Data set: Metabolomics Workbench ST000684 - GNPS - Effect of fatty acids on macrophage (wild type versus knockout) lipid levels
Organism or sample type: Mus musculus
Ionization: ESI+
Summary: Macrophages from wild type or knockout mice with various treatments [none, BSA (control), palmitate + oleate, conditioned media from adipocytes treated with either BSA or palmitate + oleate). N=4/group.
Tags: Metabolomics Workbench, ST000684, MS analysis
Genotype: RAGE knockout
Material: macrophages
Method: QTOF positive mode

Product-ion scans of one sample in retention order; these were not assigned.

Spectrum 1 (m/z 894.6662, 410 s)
#m/z int
836.6139 1.000
894.6574 0.838
184.0720 0.150

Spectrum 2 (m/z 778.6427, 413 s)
#m/z int
637.5554 1.000
720.5919 0.468
184.0733 0.085
414.3076 0.083
415.3127 0.062
413.3051 0.043

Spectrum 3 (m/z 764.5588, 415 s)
#m/z int
764.5666 1.000
387.2899 0.312
579.5351 0.167
623.5389 0.142
378.2770 0.135
184.0731 0.075
361.2743 0.047
404.2922 0.031
510.3000 0.021
389.3047 0.021
746.5510 0.016

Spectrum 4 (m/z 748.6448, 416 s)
#m/z int
184.0729 1.000
185.0759 0.499
186.0774 0.234
746.2218 0.072
124.9998 0.043

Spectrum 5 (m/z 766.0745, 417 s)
#m/z int
625.5522 1.000
388.2943 0.457
389.2972 0.245
387.2896 0.224
379.2817 0.165
378.2783 0.151
581.5430 0.091
184.0736 0.087
362.2789 0.075
380.2861 0.073
624.5389 0.069
405.2986 0.067
723.5009 0.062
580.5383 0.056
361.2713 0.051
766.0796 0.047
748.5494 0.043
404.2892 0.043

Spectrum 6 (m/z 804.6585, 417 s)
#m/z int
746.6064 1.000
184.0737 0.132

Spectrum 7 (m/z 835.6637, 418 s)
#m/z int
835.6558 1.000
184.0736 0.234
776.5293 0.045
652.5325 0.030
651.5352 0.021
748.6166 0.017

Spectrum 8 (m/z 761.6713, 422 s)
#m/z int
184.0732 1.000
185.0763 0.112
760.1658 0.058
186.0783 0.044
124.9998 0.043

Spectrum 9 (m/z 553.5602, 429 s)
#m/z int
535.5291 1.000
265.2725 0.443
264.2690 0.416
517.5179 0.130
283.2829 0.068
282.2806 0.057
253.2699 0.041

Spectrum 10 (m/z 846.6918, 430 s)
#m/z int
788.6172 1.000
184.0738 0.108

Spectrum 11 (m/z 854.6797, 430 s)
#m/z int
796.6163 1.000
184.0734 0.135
753.5642 0.096

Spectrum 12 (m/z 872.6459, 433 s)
#m/z int
814.6335 1.000
184.0729 0.110

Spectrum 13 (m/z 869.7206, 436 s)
#m/z int
811.6693 1.000
869.7121 0.200
184.0735 0.160
684.6021 0.070

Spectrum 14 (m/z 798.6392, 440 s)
#m/z int
657.5725 1.000
184.0734 0.405
656.5703 0.129
655.5646 0.098

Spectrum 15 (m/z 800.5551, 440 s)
#m/z int
184.0727 1.000
185.0761 0.295
782.6614 0.119
798.1116 0.059

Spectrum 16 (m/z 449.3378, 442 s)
#m/z int
449.3412 1.000
59.0632 0.645
419.3148 0.142
419.8127 0.072
264.2715 0.032
162.9481 0.028

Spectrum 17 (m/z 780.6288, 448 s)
#m/z int
417.3376 1.000
364.2623 0.439
639.5723 0.424
391.3217 0.167
540.3455 0.089
390.2766 0.086
762.5826 0.051

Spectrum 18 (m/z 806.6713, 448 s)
#m/z int
748.6219 1.000
665.5867 0.339
417.3370 0.276
184.0726 0.141
390.2769 0.109

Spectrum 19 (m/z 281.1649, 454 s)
#m/z int
151.0284 1.000
150.0270 0.810
149.0230 0.603
281.1660 0.257
207.0935 0.185
206.0896 0.086
121.0285 0.066
123.0338 0.056

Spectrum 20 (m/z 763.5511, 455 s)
#m/z int
763.5466 1.000
184.0740 0.532
578.5087 0.323
101.1086 0.311
622.5902 0.152
578.5350 0.132
185.0770 0.090
495.2819 0.056
579.5328 0.049
608.4384 0.025

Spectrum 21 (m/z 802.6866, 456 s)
#m/z int
640.6220 1.000
759.5280 0.486
622.6119 0.407
184.0741 0.223
661.5534 0.144

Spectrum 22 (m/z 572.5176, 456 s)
#m/z int
537.4897 1.000
299.2589 0.463
313.2742 0.436
572.5250 0.365
555.5006 0.126
285.2477 0.064

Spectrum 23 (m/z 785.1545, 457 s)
#m/z int
644.5851 1.000
643.5992 0.259
643.5685 0.249
184.0716 0.246
642.5975 0.157
391.3244 0.101

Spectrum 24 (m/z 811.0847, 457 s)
#m/z int
752.5774 1.000
751.5794 0.637
787.6700 0.626
184.0735 0.522
627.5889 0.423
628.5933 0.358
750.5731 0.237
626.5930 0.144
776.6018 0.113
652.6005 0.096
809.0522 0.063
793.6533 0.061
776.5693 0.055

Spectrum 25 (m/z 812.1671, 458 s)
#m/z int
810.6575 1.000
627.5359 0.799
809.6478 0.791
788.6725 0.770
184.0726 0.679
787.6676 0.655
753.5659 0.337
812.1605 0.306
751.5828 0.186
777.5920 0.159
750.5747 0.152
789.6907 0.116
776.5834 0.109
752.6002 0.095
628.5970 0.080
671.5951 0.077
185.0782 0.067
752.5741 0.065
750.6027 0.055
653.5904 0.053
341.3087 0.049
607.5731 0.048
629.5939 0.046
652.6013 0.045
776.6246 0.045
629.5714 0.044

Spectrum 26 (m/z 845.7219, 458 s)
#m/z int
787.6690 1.000
845.7157 0.199
184.0728 0.178

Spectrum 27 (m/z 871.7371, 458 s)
#m/z int
813.6824 1.000
871.7377 0.184
184.0732 0.145

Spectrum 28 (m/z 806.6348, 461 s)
#m/z int
415.3216 1.000
665.5860 0.531
392.2932 0.426
417.3371 0.080
538.3304 0.073
788.5929 0.043
389.3045 0.043

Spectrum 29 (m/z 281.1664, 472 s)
#m/z int
151.0282 1.000
150.0266 0.729
149.0234 0.574
281.1650 0.241
207.0905 0.176
206.0899 0.072
123.0347 0.042

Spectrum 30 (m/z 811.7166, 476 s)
#m/z int
793.6779 1.000
631.6239 0.417
264.2684 0.123
613.6121 0.111
265.2720 0.082
630.6140 0.069
649.6339 0.060
670.6205 0.054

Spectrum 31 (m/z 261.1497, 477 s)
#m/z int
98.9749 1.000
159.0322 0.460
140.0033 0.369
141.0034 0.365
227.1958 0.168
200.0553 0.158
99.9783 0.145
160.0340 0.141
222.9123 0.133
158.9882 0.112
244.1159 0.105
177.0653 0.089
222.8028 0.067
208.1711 0.064
202.1007 0.063
200.9646 0.063
160.0023 0.054
54.9902 0.050

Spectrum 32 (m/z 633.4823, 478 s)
#m/z int
633.4880 1.000
615.5909 0.098
615.5178 0.022
249.2398 0.017
597.5898 0.016
262.2608 0.011
251.2533 0.010
269.2712 0.010
268.2651 0.008
123.1197 0.007
616.5553 0.007
264.2585 0.007
573.2673 0.007
248.2296 0.007
616.5380 0.005
615.4591 0.005
263.2525 0.005
573.5259 0.005
559.5207 0.005
531.5155 0.005

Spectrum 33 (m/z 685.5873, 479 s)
#m/z int
685.5953 1.000
59.0626 0.159
391.2878 0.107
279.1647 0.045
149.0190 0.024
668.5469 0.021
668.6053 0.021
667.5607 0.019
617.5039 0.018
341.3114 0.017
668.5837 0.014
295.1299 0.013
430.1169 0.011
167.0334 0.011
356.0760 0.010
683.4812 0.010
669.5423 0.010
636.5638 0.009
412.3160 0.007
101.1129 0.007
342.0206 0.007
311.2429 0.006

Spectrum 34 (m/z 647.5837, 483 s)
#m/z int
629.6046 1.000
264.2688 0.269
265.2721 0.213
611.5944 0.195
262.2534 0.131
263.2564 0.109
630.5544 0.086
282.2794 0.048
599.5959 0.041

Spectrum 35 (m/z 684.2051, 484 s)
#m/z int
684.2027 1.000
429.0883 0.315
341.0182 0.187
355.0692 0.127
221.0831 0.046
281.0512 0.034
207.0316 0.028
267.0014 0.025
400.9832 0.024
295.1034 0.015
147.0655 0.014

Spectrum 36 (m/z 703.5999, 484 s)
#m/z int
184.0713 1.000
59.0628 0.886
685.5554 0.213
602.5980 0.053

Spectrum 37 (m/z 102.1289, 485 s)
#m/z int
102.1278 1.000
60.0472 0.799
60.0831 0.290
74.0973 0.041
58.0680 0.041

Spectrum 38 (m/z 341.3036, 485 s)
#m/z int
341.3043 1.000
301.1406 0.108
165.0723 0.078
152.0613 0.048
229.0336 0.042
71.0912 0.028
102.0904 0.026
267.2740 0.024
167.0825 0.019
285.2926 0.019
267.2521 0.018
91.0509 0.018
67.0511 0.015
57.0708 0.013
107.0515 0.011
95.0834 0.011
85.1043 0.010
285.2740 0.009
152.0736 0.009
89.0693 0.007
247.0578 0.006

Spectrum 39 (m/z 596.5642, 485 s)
#m/z int
561.5225 1.000
579.5310 0.928
578.5894 0.665
311.2599 0.286
337.2719 0.274
313.2710 0.272
284.2914 0.113
566.4076 0.089
579.5854 0.059
339.2833 0.053

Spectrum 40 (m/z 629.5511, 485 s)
#m/z int
264.2680 1.000
265.2699 0.822
262.2526 0.675
611.5945 0.621
263.2561 0.448
611.5404 0.327
287.2382 0.227
361.2747 0.175
387.2911 0.140
282.2790 0.130
269.2283 0.129
283.2814 0.092
313.2534 0.089
599.5934 0.088
280.2643 0.076
281.2654 0.074
363.2900 0.070
295.2443 0.067
203.1779 0.064
252.2658 0.062
389.3008 0.057
253.2715 0.050
250.2522 0.047

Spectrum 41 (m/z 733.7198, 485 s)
#m/z int
733.7175 1.000
184.0742 0.151
88.1139 0.138
628.6015 0.138
592.5648 0.085
646.6161 0.059
185.0705 0.049
420.3234 0.048
592.5936 0.044
370.3263 0.035
314.2726 0.034
370.3521 0.030
593.5651 0.028
716.5196 0.028
646.6444 0.026
715.5923 0.021
365.2767 0.020
369.3375 0.015
421.3171 0.013
651.5395 0.013
364.2712 0.010
313.2982 0.009
59.0617 0.008
185.0903 0.007
646.5826 0.007
610.5667 0.006

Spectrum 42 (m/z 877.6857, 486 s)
#m/z int
877.6883 1.000
819.6735 0.393
184.0727 0.114
736.6283 0.017
818.6295 0.016

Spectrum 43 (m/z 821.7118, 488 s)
#m/z int
821.7027 1.000
762.6310 0.159
638.6424 0.044
184.0733 0.023
815.7127 0.009

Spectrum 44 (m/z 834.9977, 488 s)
#m/z int
632.6343 1.000
805.6373 0.743
614.6294 0.642
805.1372 0.462
633.6344 0.415
615.6259 0.305
518.8602 0.202
794.5925 0.180
392.3893 0.175
693.6152 0.157
694.6484 0.142
776.5818 0.131
832.4927 0.123
694.6108 0.123
806.1444 0.121
794.5634 0.113
519.3607 0.099
743.6466 0.095
776.6229 0.093
184.0737 0.092
420.3335 0.091
768.5248 0.088
764.5287 0.085
775.6005 0.079
264.2729 0.077
346.0084 0.073

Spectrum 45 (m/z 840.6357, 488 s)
#m/z int
655.5654 1.000
781.6169 0.791
657.6232 0.270
780.6132 0.177
656.6234 0.120
782.5654 0.094
699.6199 0.069
837.6725 0.069
184.0731 0.064
778.6104 0.052
815.7104 0.051

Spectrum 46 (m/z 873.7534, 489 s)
#m/z int
815.6993 1.000
873.7479 0.197
184.0729 0.146

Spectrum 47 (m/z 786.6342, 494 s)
#m/z int
769.6592 1.000
645.6145 0.722
531.4346 0.572
530.4310 0.326
184.0729 0.192
513.4253 0.180
512.4225 0.094
601.5140 0.062

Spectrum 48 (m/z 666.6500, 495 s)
#m/z int
648.6262 1.000
551.5052 0.722
631.5569 0.495
649.5616 0.260
264.2679 0.201
342.3073 0.201
364.2895 0.143
343.3089 0.138
365.2940 0.098
341.3036 0.095
282.2780 0.076
59.0629 0.075
290.2560 0.069
630.6108 0.062
363.2853 0.061
300.2883 0.060
649.5974 0.053
318.3002 0.050

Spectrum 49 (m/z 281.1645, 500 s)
#m/z int
151.0285 1.000
150.0265 0.850
149.0241 0.590
281.1657 0.200
207.0922 0.156
206.0895 0.103
121.0289 0.047
122.0340 0.040

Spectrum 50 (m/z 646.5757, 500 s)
#m/z int
389.3053 1.000
646.5681 0.629
629.5479 0.128
628.6022 0.103
240.2670 0.079

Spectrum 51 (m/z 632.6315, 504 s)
#m/z int
632.6254 1.000
264.2680 0.180
265.2711 0.145
614.6114 0.077
266.2741 0.047
283.2819 0.023
282.2805 0.022
602.6102 0.017
252.2681 0.016
253.2706 0.015
390.3060 0.010
614.5585 0.009
316.2752 0.009
389.3018 0.008
